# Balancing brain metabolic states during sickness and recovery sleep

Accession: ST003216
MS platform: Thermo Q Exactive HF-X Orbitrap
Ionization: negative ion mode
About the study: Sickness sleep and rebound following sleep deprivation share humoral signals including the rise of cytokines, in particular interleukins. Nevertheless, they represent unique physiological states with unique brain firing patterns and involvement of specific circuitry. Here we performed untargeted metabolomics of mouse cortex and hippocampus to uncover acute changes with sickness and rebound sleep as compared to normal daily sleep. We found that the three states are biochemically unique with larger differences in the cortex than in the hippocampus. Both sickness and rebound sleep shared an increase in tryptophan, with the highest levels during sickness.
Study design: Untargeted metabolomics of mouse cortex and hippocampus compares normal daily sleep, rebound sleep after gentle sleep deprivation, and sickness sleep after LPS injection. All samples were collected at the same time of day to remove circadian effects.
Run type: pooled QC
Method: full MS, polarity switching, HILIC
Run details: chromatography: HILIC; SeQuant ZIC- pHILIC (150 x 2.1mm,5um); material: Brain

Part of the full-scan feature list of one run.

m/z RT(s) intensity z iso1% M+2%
174.9747 765 1.0e6 - - -
350.8659 765 2.9e5 - - -
84.0090 766 1.7e6 - - -
256.8712 766 6.4e5 - - -
174.9680 766 3.3e5 - - -
171.1027 766 2.9e5 - - -
157.1232 767 4.4e6 - - -
176.9606 767 3.0e6 - - -
237.9076 768 6.4e5 - - -
218.8983 769 3.5e5 - - -
138.0195 770 3.7e6 - - -
350.9097 773 4.1e5 - - -
157.1232 774 4.2e6 - - -
73.0294 774 2.0e6 - - -
174.9691 774 4.1e5 - - -
214.9365 775 2.0e6 - - -
174.9441 775 3.8e5 - - -
93.0344 776 3.7e6 - - -
87.0450 776 3.2e6 1 7 -
174.9746 776 1.4e6 - - -
121.0293 777 4.2e6 - - -
288.9011 778 3.2e5 - - -
112.9371 779 1.1e6 - - -
350.9082 779 5.0e5 - - -
890.7867 780 3.4e5 - - -
219.1752 782 3.1e6 - - -
713.8392 783 3.0e5 - - -
91.0220 784 4.5e6 - - -
174.9521 784 1.9e6 - - -
112.0515 784 1.7e6 - - -
121.0293 785 4.2e6 - - -
317.8737 785 1.4e6 - - -
174.9757 785 1.3e6 - - -
138.0195 786 3.6e6 - - -
158.4332 786 3.6e5 - - -
174.9694 788 3.7e5 - - -
166.9935 789 1.2e6 - - -
115.0763 791 4.9e6 - - -
101.0607 791 4.3e6 - - -
157.1233 791 3.8e6 - - -
143.1076 791 3.2e6 - - -
84.0090 791 1.7e6 - - -
174.9647 791 3.2e5 - - -
91.0220 792 4.8e6 - - -
87.0450 792 3.2e6 - - -
726.7946 792 2.4e6 1 11 -
176.9606 794 2.7e6 - - -
96.9695 794 2.6e6 - - -
214.9365 794 1.8e6 - - -
174.9374 794 1.6e6 - - -
350.9090 794 5.1e5 - - -
156.9300 794 4.9e5 - - -
350.8676 794 3.2e5 - - -
93.0345 795 3.9e6 - - -
158.1265 795 5.5e5 - - -
227.2015 795 3.1e5 - - -
902.7578 796 3.5e5 1 17 -
174.9745 797 1.4e6 - - -
397.8400 801 4.7e5 - - -
174.9756 802 1.4e6 - - -
358.9063 802 8.1e5 - - -
132.0301 802 3.6e5 - - -
174.9428 802 3.5e5 - - -
350.9733 802 2.9e5 - - -
94.9902 803 4.0e6 - - -
138.0195 803 3.8e6 - - -
87.0450 803 3.2e6 - - -
129.0920 803 2.7e6 - - -
112.0515 803 1.6e6 - - -
801.8225 803 3.6e5 - - -
207.1025 803 2.9e5 - - -
121.0293 804 4.3e6 - - -
174.9623 804 8.2e5 - - -
174.9388 805 1.1e6 - - -
93.0012 805 7.3e5 - - -
176.9606 806 2.4e6 - - -
156.9627 806 3.0e5 - - -
174.9524 807 1.6e6 - - -
174.9375 807 1.3e6 - - -
174.9738 807 7.3e5 - - -
156.9302 807 4.0e5 - - -
143.1076 810 3.1e6 - - -
145.0981 811 5.1e5 - - -
101.0607 812 4.3e6 - - -
863.8842 812 3.2e5 - - -
121.0293 813 4.0e6 - - -
219.1753 813 3.0e6 - - -
87.0450 813 3.0e6 - - -
214.9365 813 1.7e6 - - -
174.9758 814 1.3e6 - - -
174.9430 814 3.3e5 - - -
115.0763 816 4.7e6 - - -
93.0345 816 3.8e6 - - -
129.0919 816 2.4e6 - - -
96.9695 816 2.3e6 - - -
118.9420 816 1.3e6 - - -
174.9635 816 4.6e5 - - -
121.0293 817 4.2e6 - - -
174.9379 817 1.5e6 - - -
174.9524 817 1.3e6 - - -
174.9694 817 4.2e5 - - -
156.9428 817 4.2e5 - - -
112.0515 819 1.6e6 - - -
143.1076 821 3.1e6 - - -
414.8555 822 1.4e6 - - -
478.7905 822 6.7e5 - - -
512.8323 822 6.6e5 - - -
93.0345 823 3.8e6 - - -
174.9746 823 1.1e6 - - -
143.1076 824 3.2e6 - - -
115.0763 825 4.8e6 - - -
121.0294 825 4.2e6 - - -
73.0295 825 1.8e6 1 5 -
238.8852 825 7.3e5 - - -
398.8241 826 4.0e6 - - -
198.9084 826 8.9e5 - - -
209.8931 826 4.5e5 - - -
132.2698 826 4.2e5 - - -
238.8631 826 3.0e5 - - -
166.9935 829 1.2e6 - - -
670.7868 830 1.3e6 - - -
79.7154 830 3.0e5 - - -
494.8220 831 1.9e6 - - -
516.8038 831 3.5e5 - - -
115.0763 832 4.8e6 - - -
173.1044 832 2.1e6 - - -
174.9523 832 1.3e6 - - -
174.9379 833 1.3e6 - - -
183.1125 833 1.2e6 - - -
174.9739 833 7.2e5 - - -
156.9302 833 3.9e5 - - -
101.0607 834 4.4e6 - - -
129.0920 837 2.5e6 - - -
173.1044 837 2.4e6 1 6 -
84.0090 837 1.9e6 - - -
165.0192 837 3.5e5 - - -
138.0195 838 3.9e6 - - -
143.1076 838 3.1e6 - - -
87.0451 838 3.1e6 - - -
176.9606 838 2.2e6 - - -
183.1125 838 1.9e6 - - -
174.9749 838 1.2e6 - - -
700.9971 838 3.2e5 - - -
91.0220 839 4.7e6 - - -
73.0294 839 1.9e6 - - -
174.9529 839 1.8e6 - - -
131.0825 839 3.6e5 - - -
94.9902 840 3.3e6 - - -
101.0607 841 4.2e6 - - -
93.0345 841 3.5e6 - - -
174.9760 841 1.2e6 - - -
121.0294 844 3.7e6 - - -
91.0220 846 4.8e6 - - -
115.0763 846 4.7e6 - - -
93.0345 846 3.9e6 - - -
138.0195 846 3.7e6 - - -
87.0451 846 3.2e6 - - -
219.1753 846 3.0e6 - - -
174.9378 846 1.2e6 - - -
78.9590 847 4.3e6 - - -
96.9695 847 2.2e6 - - -
176.9606 847 2.1e6 - - -
174.9743 847 1.2e6 - - -
350.9078 847 4.1e5 - - -
156.9423 847 3.9e5 - - -
174.9521 848 1.5e6 - - -
73.0294 849 1.8e6 - - -
156.9615 849 3.8e5 - - -
174.9636 849 3.4e5 - - -
121.0294 850 3.7e6 - - -
143.1076 850 3.0e6 - - -
174.9757 850 1.2e6 - - -
96.9695 852 2.2e6 - - -
174.9610 852 1.5e6 - - -
138.0195 853 3.7e6 - - -
94.9902 853 3.3e6 1 1 -
87.0451 853 3.1e6 - - -
166.9936 853 1.4e6 - - -
174.9383 853 1.2e6 - - -
234.9357 853 5.9e5 - - -
129.0920 855 2.4e6 - - -
93.0345 856 3.7e6 - - -
214.9366 856 1.6e6 - - -
174.9745 856 1.2e6 - - -
156.9622 858 3.7e5 - - -
87.0450 859 3.4e6 - - -
143.1076 859 3.2e6 - - -
176.9606 859 2.1e6 - - -
174.9384 860 1.2e6 - - -
174.9763 860 9.0e5 - - -
790.8319 860 4.9e5 - - -
156.9306 860 3.6e5 - - -
94.9806 861 4.8e6 - - -
101.0607 861 4.4e6 - - -
121.0294 861 4.2e6 - - -
93.0345 861 3.8e6 - - -
94.9902 861 3.1e6 - - -
166.9936 861 1.1e6 - - -
156.9612 862 3.7e5 - - -
174.9747 864 1.2e6 - - -
